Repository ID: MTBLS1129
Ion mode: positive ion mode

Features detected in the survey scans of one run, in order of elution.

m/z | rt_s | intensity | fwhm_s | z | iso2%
929.036 | 256 | 1.3e4 | 3 | - | -
929.214 | 256 | 1.1e4 | 3 | - | -
929.398 | 256 | 6.6e3 | 3 | - | -
356.077 | 256 | 2.8e3 | 2 | - | -
479.141 | 256 | 1.8e4 | 3 | 1 | 107
929.128 | 256 | 1.2e4 | 5 | - | -
929.311 | 256 | 8.7e3 | 4 | - | -
290.074 | 256 | 8.5e3 | 4 | - | -
786.590 | 256 | 4.2e3 | 8 | - | -
470.135 | 256 | 3.0e3 | 2 | - | -
472.134 | 256 | 2.3e3 | 2 | - | -
702.441 | 257 | 2.7e3 | 2 | - | -
761.594 | 257 | 2.6e3 | 7 | - | -
247.244 | 257 | 1.7e4 | 2 | - | -
852.117 | 257 | 3.3e3 | 3 | - | -
202.216 | 258 | 8.2e3 | 2 | - | -
398.341 | 258 | 1.5e4 | 2 | 1 | -
786.263 | 258 | 4.7e3 | 3 | - | -
758.569 | 258 | 3.0e3 | 10 | - | -
262.110 | 259 | 5.4e3 | 3 | - | -
163.074 | 259 | 2.8e3 | 3 | - | -
237.002 | 259 | 2.5e3 | 2 | - | -
129.978 | 259 | 2.5e3 | 24 | - | -
257.979 | 260 | 4.6e3 | 14 | - | -
929.493 | 260 | 3.0e3 | 2 | - | -
239.966 | 260 | 8.5e3 | 3 | - | -
918.309 | 260 | 3.2e3 | 4 | - | -
199.183 | 261 | 1.1e4 | 2 | - | -
918.222 | 261 | 2.9e3 | 4 | - | -
262.236 | 261 | 5.8e3 | 2 | - | -
282.903 | 261 | 3.2e3 | 2 | - | -
137.987 | 262 | 2.4e3 | 149 | - | -
738.437 | 262 | 9.4e3 | 2 | 1 | -
782.567 | 262 | 2.7e3 | 33 | - | -
412.283 | 262 | 5.6e3 | 2 | - | -
430.293 | 262 | 4.9e3 | 2 | - | -
504.263 | 262 | 2.5e3 | 2 | - | -
219.896 | 263 | 3.5e3 | 12 | - | -
118.064 | 264 | 7.7e3 | 35 | - | -
163.076 | 264 | 4.1e3 | 3 | - | -
226.215 | 264 | 3.0e3 | 2 | - | -
245.138 | 264 | 6.4e3 | 2 | - | -
257.975 | 264 | 4.2e3 | 4 | - | -
323.081 | 264 | 2.9e3 | 2 | - | -
246.151 | 264 | 1.8e4 | 4 | 1 | -
272.936 | 265 | 7.4e3 | 3 | - | -
216.101 | 265 | 2.6e3 | 2 | - | -
181.086 | 265 | 3.2e3 | 2 | - | -
463.434 | 265 | 6.9e3 | 1 | - | -
252.139 | 265 | 6.4e3 | 3 | - | -
210.185 | 265 | 2.8e3 | 3 | - | -
239.966 | 267 | 8.4e3 | 7 | - | -
742.459 | 267 | 5.2e3 | 2 | 1 | -
282.903 | 267 | 3.5e3 | 2 | - | -
760.587 | 267 | 4.0e3 | 2 | - | -
657.238 | 267 | 2.4e3 | 2 | - | -
187.055 | 267 | 2.3e3 | 63 | - | -
282.907 | 268 | 3.8e3 | 2 | - | -
760.583 | 269 | 4.5e3 | 14 | - | -
282.903 | 270 | 3.6e3 | 2 | - | -
657.229 | 270 | 2.4e3 | 2 | - | -
257.979 | 270 | 4.5e3 | 11 | - | -
192.137 | 270 | 3.0e3 | 3 | - | -
318.879 | 271 | 1.1e4 | 2 | - | -
194.154 | 271 | 9.3e3 | 164 | - | -
273.955 | 271 | 9.0e3 | 73 | - | -
101.950 | 271 | 6.8e3 | 1 | - | -
100.112 | 271 | 4.4e3 | 2 | - | -
657.240 | 271 | 2.4e3 | 2 | - | -
761.592 | 272 | 2.4e3 | 9 | - | -
181.121 | 272 | 4.4e3 | 3 | - | -
353.145 | 272 | 2.5e3 | 3 | - | -
239.966 | 272 | 8.7e3 | 3 | - | -
177.952 | 272 | 2.4e3 | 31 | - | -
557.218 | 273 | 4.7e3 | 2 | - | -
786.598 | 274 | 3.4e3 | 63 | - | -
259.094 | 275 | 2.4e3 | 3 | - | -
287.173 | 276 | 1.1e4 | 3 | - | -
239.969 | 276 | 8.7e3 | 1 | - | -
265.190 | 276 | 4.1e3 | 3 | - | -
367.136 | 277 | 8.4e3 | 3 | 1 | -
790.555 | 277 | 2.5e3 | 10 | - | -
316.248 | 277 | 7.6e3 | 3 | - | -
257.975 | 278 | 4.6e3 | 4 | - | -
229.142 | 278 | 2.4e3 | 4 | - | -
250.177 | 278 | 1.3e4 | 6 | 1 | -
239.966 | 278 | 9.2e3 | 7 | - | -
272.933 | 278 | 8.7e3 | 16 | - | -
282.903 | 278 | 3.9e3 | 13 | - | -
225.911 | 279 | 2.3e3 | 19 | - | -
301.076 | 280 | 3.6e3 | 63 | - | -
231.907 | 280 | 5.5e3 | 50 | - | -
362.191 | 280 | 5.4e3 | 3 | - | -
90.526 | 281 | 4.1e3 | 9 | - | -
266.154 | 281 | 3.9e3 | 3 | - | -
82.014 | 281 | 3.5e3 | 212 | - | -
271.188 | 282 | 9.1e3 | 3 | 1 | -
167.549 | 282 | 2.7e3 | 14 | - | -
247.179 | 283 | 4.5e3 | 2 | - | -
225.911 | 283 | 2.3e3 | 3 | - | -
344.212 | 283 | 4.6e3 | 3 | 1 | -
260.169 | 284 | 5.1e3 | 3 | - | -
308.125 | 284 | 4.7e3 | 3 | - | -
260.166 | 284 | 3.8e3 | 3 | - | -
270.168 | 284 | 2.4e3 | 2 | - | -
257.975 | 285 | 4.5e3 | 4 | - | -
165.046 | 285 | 3.7e3 | 105 | - | -
156.041 | 287 | 4.9e3 | 304 | - | -
176.553 | 287 | 2.7e3 | 176 | - | -
359.289 | 287 | 7.3e3 | 3 | - | -
260.166 | 287 | 6.1e3 | 2 | - | -
239.966 | 288 | 9.4e3 | 3 | - | -
219.899 | 288 | 3.9e3 | 3 | - | -
257.975 | 288 | 4.6e3 | 5 | - | -
70.013 | 288 | 2.6e3 | 137 | - | -
147.035 | 288 | 2.4e3 | 31 | - | -
760.583 | 289 | 4.5e3 | 29 | - | -
90.507 | 289 | 4.1e3 | 7 | - | -
790.562 | 289 | 2.7e3 | 10 | - | -
353.156 | 290 | 1.1e4 | 3 | 1 | -
297.875 | 290 | 2.3e3 | 52 | - | -
219.896 | 291 | 4.5e3 | 30 | - | -
173.929 | 291 | 2.5e3 | 162 | - | -
365.275 | 292 | 5.8e3 | 3 | - | -
255.157 | 292 | 4.1e3 | 3 | - | -
171.992 | 292 | 4.1e3 | 231 | - | -
229.142 | 292 | 2.3e3 | 5 | - | -
239.969 | 292 | 9.8e3 | 3 | - | -
282.903 | 292 | 4.1e3 | 4 | - | -
249.918 | 292 | 2.4e3 | 8 | - | -
603.540 | 292 | 2.3e3 | 4 | - | -
167.551 | 293 | 2.3e3 | 3 | - | -
126.989 | 293 | 4.3e3 | 171 | - | -
260.925 | 294 | 3.4e3 | 101 | - | -
350.140 | 294 | 3.2e3 | 3 | - | -
247.891 | 294 | 2.4e3 | 4 | - | -
90.526 | 294 | 4.4e3 | 2 | - | -
171.139 | 294 | 3.7e3 | 3 | - | -
761.588 | 294 | 2.5e3 | 20 | - | -
215.921 | 294 | 2.3e3 | 13 | - | -
414.299 | 294 | 7.8e3 | 2 | 1 | -
256.263 | 294 | 3.0e3 | 2 | - | -
217.107 | 295 | 2.4e3 | 3 | - | -
208.943 | 295 | 4.7e3 | 179 | - | -
301.283 | 295 | 2.4e3 | 2 | - | -
231.250 | 296 | 6.5e3 | 3 | - | -
90.507 | 297 | 4.6e3 | 5 | - | -
318.301 | 297 | 4.0e3 | 3 | - | -
344.220 | 298 | 3.6e3 | 3 | - | -
225.911 | 298 | 2.7e3 | 15 | - | -
614.183 | 299 | 2.7e3 | 4 | 1 | -
245.080 | 299 | 5.2e3 | 3 | - | -
358.228 | 299 | 4.0e3 | 3 | - | -
217.104 | 299 | 2.4e3 | 2 | - | -
288.291 | 299 | 1.0e4 | 3 | - | -
385.305 | 299 | 8.7e3 | 3 | - | -
176.971 | 300 | 3.1e3 | 127 | - | -
414.299 | 300 | 2.9e3 | 3 | - | -
198.940 | 301 | 1.3e4 | 90 | - | -
316.055 | 301 | 1.1e4 | 1 | - | -
280.098 | 301 | 5.1e3 | 1 | - | -
110.008 | 301 | 1.1e4 | 110 | - | -
272.933 | 301 | 9.3e3 | 26 | - | -
247.891 | 302 | 2.3e3 | 7 | - | -
245.914 | 302 | 2.3e3 | 5 | - | -
167.549 | 302 | 2.9e3 | 82 | - | -
272.257 | 303 | 9.0e3 | 3 | - | -
254.246 | 303 | 5.9e3 | 3 | - | -
229.139 | 303 | 2.5e3 | 8 | - | -
282.903 | 303 | 4.4e3 | 6 | - | -
260.238 | 303 | 3.0e3 | 2 | - | -
129.979 | 304 | 3.1e3 | 66 | - | -
215.921 | 304 | 2.5e3 | 7 | - | -
257.975 | 304 | 4.4e3 | 6 | - | -
169.046 | 304 | 4.6e3 | 96 | - | -
256.954 | 305 | 3.5e3 | 27 | - | -
56.966 | 305 | 2.3e3 | 69 | - | -
158.961 | 306 | 8.7e3 | 127 | - | -
219.896 | 306 | 4.4e3 | 20 | - | -
218.151 | 306 | 4.2e3 | 128 | - | -
443.233 | 306 | 6.7e3 | 3 | 1 | -
535.205 | 307 | 1.1e4 | 3 | 1 | 103
318.107 | 307 | 1.0e4 | 3 | 1 | 45
244.264 | 307 | 5.4e3 | 2 | 1 | -
231.907 | 307 | 5.6e3 | 7 | - | -
177.952 | 309 | 2.4e3 | 72 | - | -
254.249 | 310 | 5.4e3 | 3 | 1 | -
348.990 | 310 | 4.6e3 | 4 | - | -
348.214 | 310 | 4.6e3 | 3 | - | -
350.987 | 310 | 4.1e3 | 4 | - | -
169.976 | 310 | 2.8e3 | 102 | - | -
251.000 | 310 | 2.6e3 | 4 | - | -
229.142 | 310 | 2.5e3 | 7 | - | -
217.101 | 310 | 2.4e3 | 4 | - | -
329.002 | 310 | 3.1e3 | 4 | - | -
327.008 | 310 | 3.0e3 | 4 | - | -
214.252 | 311 | 1.5e4 | 3 | 1 | -
274.185 | 311 | 2.9e3 | 1 | - | -
282.907 | 311 | 4.9e3 | 9 | - | -
327.178 | 311 | 4.3e3 | 3 | - | -
154.004 | 311 | 2.8e3 | 114 | - | -
236.999 | 311 | 2.8e3 | 22 | - | -
257.979 | 312 | 4.3e3 | 9 | - | -
419.239 | 312 | 3.5e3 | 3 | - | -
388.308 | 312 | 2.6e3 | 3 | - | -
219.899 | 312 | 3.7e3 | 3 | - | -
603.536 | 312 | 2.6e3 | 29 | 1 | -
247.891 | 312 | 2.4e3 | 4 | - | -
256.299 | 313 | 6.2e3 | 3 | - | -
146.980 | 313 | 2.4e3 | 5 | - | -
288.291 | 313 | 3.8e3 | 3 | - | -
229.139 | 313 | 2.6e3 | 5 | - | -
112.978 | 314 | 1.1e4 | 129 | - | -
790.556 | 314 | 2.7e3 | 32 | - | -
215.921 | 314 | 2.5e3 | 10 | - | -
245.917 | 314 | 2.3e3 | 5 | - | -
228.267 | 314 | 4.4e3 | 3 | - | -
228.270 | 314 | 3.6e3 | 2 | - | -
239.966 | 315 | 1.0e4 | 48 | - | -
257.975 | 315 | 4.5e3 | 8 | - | -
603.530 | 316 | 2.6e3 | 7 | - | -
238.216 | 317 | 5.1e3 | 3 | - | -
168.023 | 317 | 2.8e3 | 69 | - | -
839.458 | 318 | 7.8e3 | 3 | - | -
839.659 | 318 | 5.6e3 | 2 | - | -
847.051 | 318 | 3.7e3 | 3 | - | -
847.254 | 318 | 3.2e3 | 3 | - | -
846.849 | 318 | 3.0e3 | 3 | - | -
839.057 | 318 | 2.4e3 | 3 | - | -
847.450 | 318 | 2.4e3 | 3 | - | -
840.063 | 318 | 2.4e3 | 3 | - | -
839.465 | 318 | 7.4e3 | 3 | - | -
839.260 | 318 | 6.1e3 | 3 | 1 | -
839.863 | 318 | 4.0e3 | 3 | - | -
847.243 | 318 | 2.7e3 | 3 | - | -
231.907 | 319 | 5.8e3 | 62 | - | -
174.128 | 319 | 1.7e4 | 3 | 1 | -
298.271 | 320 | 6.2e3 | 3 | 1 | -
209.191 | 320 | 4.3e3 | 5 | 1 | -
168.026 | 321 | 3.2e3 | 10 | - | -
409.304 | 321 | 2.4e3 | 3 | - | -
245.914 | 321 | 2.3e3 | 6 | - | -
324.236 | 322 | 1.1e4 | 3 | 1 | -
413.337 | 322 | 7.2e3 | 6 | 1 | -
242.285 | 322 | 2.7e3 | 3 | - | -
282.903 | 323 | 4.5e3 | 19 | - | -
154.002 | 323 | 2.7e3 | 4 | - | -
217.104 | 323 | 2.9e3 | 3 | - | -
790.554 | 324 | 3.2e3 | 34 | - | -
247.891 | 324 | 2.4e3 | 3 | - | -
215.921 | 324 | 2.4e3 | 3 | - | -
370.355 | 324 | 7.9e3 | 20 | - | -
453.171 | 325 | 6.6e3 | 7 | 1 | -
514.318 | 325 | 4.6e3 | 3 | 1 | -
219.896 | 325 | 4.1e3 | 15 | - | -
437.193 | 325 | 2.0e4 | 3 | 1 | -
415.211 | 325 | 5.6e3 | 3 | 1 | -
286.276 | 325 | 2.9e3 | 2 | - | -
358.295 | 326 | 2.4e3 | 3 | - | -
362.173 | 327 | 5.4e3 | 3 | - | -
521.218 | 327 | 4.2e3 | 3 | 1 | -
238.109 | 327 | 1.7e4 | 3 | 2 | -
325.138 | 327 | 8.0e3 | 3 | 1 | -
307.128 | 327 | 7.1e3 | 3 | 1 | -
159.076 | 327 | 6.8e3 | 3 | - | -
230.122 | 327 | 2.9e3 | 2 | - | -
482.322 | 328 | 5.4e3 | 3 | 1 | -
115.962 | 328 | 3.4e3 | 77 | - | -
168.028 | 328 | 2.8e3 | 2 | - | -
300.289 | 328 | 2.4e3 | 3 | - | -
337.233 | 329 | 4.1e3 | 6 | 1 | -
293.210 | 329 | 8.0e3 | 5 | 1 | -
226.145 | 330 | 3.5e3 | 3 | - | -
395.325 | 330 | 6.4e3 | 3 | 1 | -
393.310 | 330 | 5.0e3 | 3 | 1 | -
468.307 | 330 | 3.7e3 | 3 | - | -
457.230 | 330 | 6.1e3 | 3 | 1 | -
225.090 | 330 | 2.3e3 | 3 | - | -
280.098 | 331 | 5.5e3 | 2 | - | -
81.521 | 331 | 2.0e4 | 177 | - | -
539.209 | 331 | 1.4e4 | 3 | 1 | -
169.042 | 332 | 4.2e3 | 4 | - | -
256.954 | 332 | 3.3e3 | 24 | - | -
531.264 | 332 | 2.8e3 | 3 | - | -
217.104 | 332 | 2.6e3 | 5 | - | -
256.168 | 333 | 4.1e3 | 3 | - | -
272.203 | 333 | 1.1e4 | 2 | 1 | -
272.933 | 333 | 8.7e3 | 58 | - | -
282.907 | 333 | 4.6e3 | 9 | - | -
258.278 | 334 | 5.6e3 | 3 | 1 | -
257.975 | 335 | 3.5e3 | 6 | - | -
229.139 | 335 | 2.7e3 | 3 | - | -
247.891 | 335 | 2.4e3 | 9 | - | -
149.081 | 335 | 2.3e3 | 37 | - | -
455.384 | 337 | 1.3e4 | 3 | 1 | -
603.529 | 337 | 2.7e3 | 3 | - | -
382.316 | 337 | 1.1e4 | 3 | 1 | -
175.132 | 337 | 6.4e3 | 3 | - | -
375.212 | 337 | 3.1e3 | 3 | - | -
253.633 | 337 | 7.8e3 | 3 | 2 | -
760.583 | 337 | 5.4e3 | 50 | 1 | -
490.287 | 337 | 5.0e3 | 3 | - | -
552.262 | 337 | 2.7e3 | 3 | 1 | -
104.106 | 338 | 1.0e4 | 3 | - | -
321.130 | 338 | 3.3e3 | 3 | - | -
149.059 | 338 | 2.7e3 | 1 | - | -
217.107 | 338 | 3.1e3 | 3 | - | -
603.533 | 339 | 2.7e3 | 14 | - | -
282.277 | 339 | 4.6e3 | 2 | 1 | -
603.539 | 339 | 2.9e3 | 3 | - | -
396.311 | 340 | 5.6e3 | 3 | 1 | -
500.276 | 340 | 3.5e3 | 3 | - | -
518.320 | 341 | 3.3e3 | 3 | 1 | -
129.979 | 341 | 3.0e3 | 99 | - | -
389.250 | 341 | 2.6e3 | 3 | - | -
384.294 | 341 | 3.1e3 | 3 | - | -
266.638 | 341 | 2.4e3 | 3 | - | -
494.322 | 341 | 8.2e3 | 3 | 1 | -
350.253 | 341 | 5.7e3 | 4 | - | -
542.323 | 341 | 5.5e3 | 3 | 1 | -
217.104 | 341 | 3.4e3 | 7 | - | -
446.313 | 341 | 2.5e3 | 3 | 1 | -
245.914 | 342 | 2.4e3 | 20 | - | -
282.907 | 342 | 4.1e3 | 5 | - | -
225.911 | 342 | 3.4e3 | 43 | - | -
316.320 | 343 | 2.4e3 | 3 | - | -
257.979 | 343 | 3.3e3 | 3 | - | -
236.999 | 343 | 2.4e3 | 13 | - | -
703.576 | 344 | 3.3e3 | 24 | - | -
215.092 | 344 | 4.7e3 | 178 | - | -
256.954 | 344 | 3.1e3 | 17 | - | -
273.169 | 344 | 2.8e3 | 3 | - | -
149.060 | 345 | 8.6e3 | 3 | - | -
169.045 | 345 | 4.1e3 | 41 | - | -
252.269 | 345 | 3.1e3 | 3 | - | -
229.142 | 345 | 2.9e3 | 8 | - | -
300.288 | 345 | 1.7e4 | 3 | 1 | -
266.284 | 345 | 9.5e3 | 3 | - | -
322.270 | 345 | 5.6e3 | 3 | 1 | -
264.268 | 345 | 2.8e3 | 3 | - | -
219.896 | 345 | 3.5e3 | 38 | - | -
73.531 | 345 | 3.3e3 | 177 | - | -
703.568 | 345 | 2.9e3 | 3 | - | -
625.246 | 345 | 2.4e3 | 3 | - | -
165.987 | 346 | 2.9e3 | 55 | - | -
452.275 | 347 | 1.3e4 | 3 | 1 | -
125.086 | 347 | 2.5e3 | 32 | - | -
416.337 | 347 | 1.2e4 | 3 | 1 | -
491.245 | 347 | 2.8e3 | 31 | - | -
435.284 | 348 | 5.2e3 | 55 | - | -
168.023 | 348 | 2.6e3 | 63 | - | -
104.106 | 348 | 2.0e4 | 3 | 1 | -
516.307 | 348 | 1.0e4 | 3 | 1 | -
578.276 | 348 | 4.7e3 | 4 | 1 | -
337.272 | 348 | 4.5e3 | 7 | 1 | -
308.615 | 348 | 3.1e3 | 3 | 2 | -
266.641 | 348 | 1.6e4 | 3 | 2 | -
266.638 | 349 | 1.5e4 | 4 | 2 | -
242.282 | 349 | 1.1e4 | 3 | 1 | -
478.291 | 349 | 6.9e3 | 7 | 1 | -
257.979 | 349 | 3.1e3 | 2 | - | -
526.293 | 349 | 3.1e3 | 8 | 1 | -
502.292 | 350 | 8.4e3 | 7 | 1 | -
282.907 | 350 | 4.0e3 | 3 | 3 | -
361.272 | 350 | 4.0e3 | 4 | 1 | -
256.194 | 350 | 3.7e3 | 3 | - | -
277.236 | 351 | 1.0e4 | 3 | 1 | -
498.353 | 351 | 3.8e3 | 3 | 1 | -
315.192 | 351 | 3.1e3 | 3 | - | -
304.300 | 351 | 1.3e4 | 3 | 1 | -
258.278 | 351 | 8.2e3 | 3 | 1 | -
359.236 | 351 | 2.4e3 | 9 | - | -
282.903 | 351 | 4.3e3 | 8 | - | -
387.272 | 351 | 2.7e3 | 3 | - | -
511.157 | 352 | 1.6e4 | 3 | 1 | 5
527.131 | 352 | 1.1e4 | 3 | 1 | -
217.107 | 352 | 3.5e3 | 5 | - | -
475.278 | 352 | 2.6e3 | 37 | - | -
526.288 | 353 | 2.6e3 | 3 | 1 | -
478.291 | 353 | 8.1e3 | 3 | 1 | -
256.299 | 353 | 4.7e3 | 3 | 1 | -
355.208 | 353 | 3.6e3 | 3 | - | -
284.295 | 354 | 6.3e3 | 3 | - | -
415.353 | 354 | 2.0e4 | 3 | 1 | -
279.647 | 354 | 1.3e4 | 3 | 2 | -
502.292 | 354 | 9.9e3 | 3 | 1 | -
542.319 | 354 | 8.1e3 | 3 | 1 | -
568.342 | 354 | 3.4e3 | 3 | - | -
321.623 | 354 | 2.4e3 | 3 | 2 | -
125.087 | 355 | 2.6e3 | 8 | - | -
344.314 | 355 | 6.3e3 | 3 | 1 | -
566.324 | 355 | 2.3e3 | 3 | - | -
544.338 | 356 | 1.5e4 | 3 | 1 | -
291.196 | 356 | 3.9e3 | 3 | - | -
282.903 | 356 | 4.3e3 | 2 | - | -
257.975 | 356 | 2.9e3 | 6 | - | -
354.286 | 356 | 2.7e3 | 31 | - | -
229.142 | 357 | 3.2e3 | 3 | - | -
125.082 | 357 | 2.5e3 | 3 | - | -
442.354 | 357 | 5.4e3 | 3 | 1 | -
